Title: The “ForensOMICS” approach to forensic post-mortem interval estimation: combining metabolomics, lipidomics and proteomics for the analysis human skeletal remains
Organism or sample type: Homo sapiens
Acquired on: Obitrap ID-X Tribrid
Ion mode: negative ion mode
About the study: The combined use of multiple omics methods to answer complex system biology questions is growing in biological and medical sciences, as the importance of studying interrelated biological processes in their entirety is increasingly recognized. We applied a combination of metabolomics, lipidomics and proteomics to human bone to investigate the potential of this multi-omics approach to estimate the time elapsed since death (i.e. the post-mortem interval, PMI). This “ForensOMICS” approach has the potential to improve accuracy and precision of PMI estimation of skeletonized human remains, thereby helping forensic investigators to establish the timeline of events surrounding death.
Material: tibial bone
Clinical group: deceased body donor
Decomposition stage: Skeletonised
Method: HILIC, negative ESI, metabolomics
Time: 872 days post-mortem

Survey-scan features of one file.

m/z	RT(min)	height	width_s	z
1082.7783	2.07	1.7e5	4	1
1080.7644	2.07	1.6e5	5	1
449.3280	2.07	1.5e5	7	-
867.5315	2.07	1.4e5	6	1
524.9976	2.07	9.4e4	5	-
715.4375	2.07	9.0e4	7	-
1007.7530	2.07	9.0e4	2	-
792.5213	2.07	8.6e4	7	-
745.6175	2.07	7.1e4	7	-
736.4928	2.07	6.2e4	6	-
503.3374	2.07	5.8e4	10	-
500.2070	2.07	5.5e4	4	-
1102.7516	2.08	2.7e5	5	1
435.2319	2.08	2.1e5	7	1
475.2680	2.08	1.7e5	8	-
631.5312	2.08	1.5e5	9	-
599.5227	2.08	1.4e5	4	1
429.2980	2.08	1.3e5	12	-
940.5034	2.08	8.9e4	3	-
696.4335	2.08	7.7e4	6	-
864.4400	2.08	6.9e4	6	-
1006.7495	2.08	6.6e4	6	-
613.3328	2.08	6.5e4	4	-
445.2941	2.08	6.4e4	8	-
709.4740	2.08	6.1e4	12	-
515.1974	2.08	6.0e4	5	-
928.4431	2.08	5.0e4	5	-
515.3356	2.08	5.0e4	21	-
1069.7708	2.09	2.1e5	6	-
1048.7932	2.09	1.8e5	6	1
1020.7651	2.09	1.7e5	6	1
1032.7638	2.09	1.1e5	3	-
690.4268	2.09	9.8e4	9	1
499.4347	2.09	8.7e4	10	-
501.2012	2.09	8.1e4	6	-
503.2193	2.09	7.6e4	7	-
484.3086	2.09	6.0e4	8	-
1116.7723	2.09	5.5e4	4	-
499.2037	2.10	1.2e5	5	-
703.5706	2.10	6.3e4	5	-
451.2064	2.10	4.8e4	9	-
723.4891	2.11	1.2e5	8	1
906.5182	2.11	9.4e4	4	-
363.2192	2.11	9.4e4	4	-
563.3465	2.11	7.1e4	5	-
571.2064	2.11	7.0e4	9	-
597.5078	2.11	5.3e4	9	-
833.5472	2.12	2.6e5	6	1
1070.7666	2.12	1.1e5	6	-
960.6022	2.12	6.4e4	6	-
424.2473	2.13	1.8e5	12	-
888.5454	2.13	8.7e4	7	-
632.5344	2.13	8.3e4	9	-
788.2450	2.13	6.8e4	5	-
894.4594	2.13	6.4e4	5	-
800.9047	2.13	6.3e4	4	-
778.3361	2.13	5.4e4	3	-
627.4627	2.13	5.4e4	20	-
618.3858	2.13	4.8e4	13	-
1046.7806	2.14	2.3e5	5	1
830.4554	2.14	6.9e4	7	-
497.2880	2.14	5.4e4	8	-
457.2941	2.14	5.0e4	4	-
907.5221	2.14	4.9e4	5	-
838.5614	2.14	4.8e4	5	-
1034.7803	2.15	2.9e5	6	1
725.5045	2.15	2.5e5	7	1
617.5158	2.15	1.1e5	6	-
482.3550	2.15	9.5e4	5	-
353.2295	2.15	7.2e4	7	-
713.4642	2.15	6.0e4	6	-
629.5155	2.16	1.0e5	15	-
505.3152	2.16	6.9e4	11	-
892.5013	2.16	6.5e4	12	-
1039.5579	2.16	5.4e4	5	-
860.5127	2.16	5.1e4	8	-
369.2629	2.16	5.0e4	8	-
665.0062	2.17	1.5e5	5	-
481.3515	2.18	2.9e5	6	-
419.0488	2.18	2.1e5	8	1
373.0434	2.18	1.4e5	6	1
616.9850	2.18	1.4e5	5	-
667.4041	2.18	1.3e5	6	1
807.5093	2.18	1.2e5	5	-
617.3824	2.18	1.1e5	15	-
459.2917	2.18	1.0e5	8	-
879.5190	2.18	8.7e4	6	-
715.4753	2.18	8.7e4	6	-
991.7640	2.18	8.6e4	4	1
415.3165	2.18	8.5e4	5	-
808.5523	2.18	8.3e4	4	1
880.5002	2.18	7.0e4	5	1
470.2927	2.18	6.9e4	6	-
477.3203	2.18	6.7e4	17	-
660.1158	2.18	6.5e4	4	-
407.3146	2.18	6.4e4	9	-
684.3464	2.18	5.6e4	6	-
653.3891	2.18	5.4e4	8	-
618.5191	2.18	5.0e4	5	-
649.0108	2.18	4.9e4	3	-
655.4149	2.19	2.1e5	6	1
853.4962	2.19	2.0e5	6	1
727.4768	2.19	1.6e5	6	1
756.5101	2.19	1.6e5	5	1
645.3876	2.19	1.3e5	7	1
644.3849	2.19	1.2e5	9	-
450.2608	2.19	9.6e4	6	1
685.3624	2.19	8.9e4	7	1
693.5126	2.19	8.1e4	5	-
662.9908	2.19	7.8e4	6	-
979.7630	2.19	7.4e4	4	1
778.5315	2.19	6.9e4	5	1
754.4951	2.19	6.6e4	4	1
583.1173	2.19	6.4e4	5	-
385.3056	2.19	5.0e4	5	-
995.7378	2.19	4.6e4	5	-
660.4158	2.20	7.0e4	5	-
878.5201	2.20	6.6e4	8	-
525.2195	2.20	5.9e4	5	-
443.3512	2.20	5.0e4	8	-
596.4013	2.20	4.8e4	8	-
659.1156	2.20	4.7e4	5	-
564.3285	2.21	1.3e5	7	1
383.3149	2.21	8.6e4	6	-
395.2417	2.21	5.8e4	6	-
517.2136	2.21	5.2e4	4	-
741.4920	2.22	1.1e5	9	1
495.4036	2.22	4.8e4	17	-
465.3202	2.23	2.7e5	7	1
473.3281	2.23	1.9e5	6	1
394.2944	2.23	9.7e4	5	-
511.0832	2.23	8.8e4	5	-
459.3097	2.23	8.5e4	14	-
438.2609	2.23	8.0e4	8	1
1043.5419	2.23	6.9e4	5	1
1070.5611	2.23	6.7e4	5	1
513.0802	2.23	6.4e4	6	1
751.5200	2.24	2.7e5	7	1
1053.5711	2.24	1.8e5	5	1
867.5117	2.24	1.4e5	6	1
770.5258	2.24	1.2e5	5	1
479.3358	2.24	1.1e5	12	-
704.4432	2.24	7.5e4	8	1
402.2993	2.24	5.8e4	5	-
479.2798	2.24	5.6e4	10	-
666.9816	2.24	5.6e4	7	-
547.2788	2.24	5.2e4	7	-
521.3840	2.24	4.8e4	19	-
456.3422	2.24	4.7e4	10	-
743.5063	2.25	2.2e5	7	1
715.0028	2.25	1.4e5	5	-
730.9977	2.25	1.1e5	7	1
930.4929	2.25	1.0e5	6	1
367.0812	2.25	9.7e4	5	-
365.8197	2.25	9.4e4	5	-
957.5109	2.25	8.6e4	8	-
940.5206	2.25	4.9e4	5	-
962.5028	2.26	1.3e5	9	1
363.8227	2.26	1.2e5	5	-
476.2764	2.26	1.0e5	6	1
779.4577	2.26	6.6e4	6	1
361.8256	2.26	6.1e4	5	-
648.3694	2.26	6.1e4	17	-
521.4191	2.27	2.0e5	8	1
589.4451	2.27	8.2e4	44	-
610.4158	2.28	1.7e5	6	1
485.3282	2.28	8.6e4	6	-
421.2965	2.28	6.5e4	58	-
472.3051	2.28	6.3e4	5	-
571.4348	2.28	4.8e4	34	-
405.3200	2.28	4.7e4	5	-
477.3927	2.29	7.2e4	10	1
399.3209	2.29	6.7e4	7	-
623.4325	2.30	2.9e5	15	1
428.3149	2.30	1.4e5	5	1
519.4037	2.30	9.3e4	13	-
510.3418	2.30	9.0e4	5	1
516.2808	2.30	7.7e4	5	-
487.3437	2.30	7.1e4	6	-
515.0958	2.30	6.7e4	4	-
574.3626	2.30	6.3e4	5	-
718.4575	2.30	5.9e4	9	-
489.3587	2.30	5.7e4	18	-
1067.5882	2.30	5.2e4	7	-
655.4408	2.34	1.2e5	5	1
631.5313	2.34	1.1e5	6	1
706.4542	2.34	9.0e4	6	1
516.3524	2.34	8.4e4	6	-
475.3772	2.34	6.2e4	10	-
509.2898	2.34	5.3e4	15	-
613.3333	2.35	8.5e4	5	-
517.3522	2.35	7.2e4	10	-
380.3151	2.35	6.4e4	10	-
368.3152	2.35	6.0e4	5	-
507.3316	2.35	5.9e4	12	-
484.3081	2.35	4.8e4	7	-
591.4606	2.36	2.1e5	29	1
593.4763	2.36	1.9e5	23	-
618.4387	2.36	8.2e4	7	1
674.4313	2.36	7.4e4	9	1
